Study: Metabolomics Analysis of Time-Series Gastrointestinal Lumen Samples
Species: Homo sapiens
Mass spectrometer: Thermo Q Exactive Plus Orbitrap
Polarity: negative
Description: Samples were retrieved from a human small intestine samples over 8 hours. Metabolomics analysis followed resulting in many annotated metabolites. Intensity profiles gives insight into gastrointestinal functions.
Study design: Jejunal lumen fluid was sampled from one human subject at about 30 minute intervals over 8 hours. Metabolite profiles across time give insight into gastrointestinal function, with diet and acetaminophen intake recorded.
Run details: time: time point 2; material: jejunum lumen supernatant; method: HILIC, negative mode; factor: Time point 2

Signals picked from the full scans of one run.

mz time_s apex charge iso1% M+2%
92.926 2 2.9e5 - - -
119.945 2 1.1e5 - - -
101.932 3 2.6e5 - - -
112.984 3 4.8e5 - - -
134.893 5 1.1e5 - - -
116.919 5 1.5e5 - - -
84.007 6 2.0e5 - - -
94.923 6 1.9e5 - - -
121.028 6 6.5e4 - - -
92.926 6 3.2e5 - - -
119.945 6 1.3e5 - - -
75.007 6 8.6e4 - - -
98.937 7 1.2e5 - - -
116.919 8 1.5e5 - - -
134.893 8 1.2e5 - - -
65.013 8 2.2e5 - - -
119.945 9 1.1e5 - - -
112.984 10 4.7e5 - - -
92.926 10 3.0e5 - - -
65.013 10 2.7e5 - - -
84.007 10 1.7e5 - - -
84.007 11 2.2e5 1 4 -
134.893 13 1.4e5 - - -
92.926 14 2.8e5 - - -
94.923 14 1.9e5 - - -
119.945 14 1.2e5 - - -
119.906 15 5.5e4 - - -
75.007 15 8.5e4 - - -
135.009 15 5.9e4 - - -
84.007 15 1.8e5 - - -
140.984 15 1.1e5 - - -
116.024 15 1.3e5 1 8 -
84.007 16 2.0e5 - - -
96.958 16 1.2e5 - - -
65.013 16 2.3e5 - - -
116.919 16 1.3e5 - - -
92.926 17 3.0e5 - - -
65.013 17 2.0e5 - - -
119.945 17 1.2e5 - - -
129.935 17 5.9e4 - - -
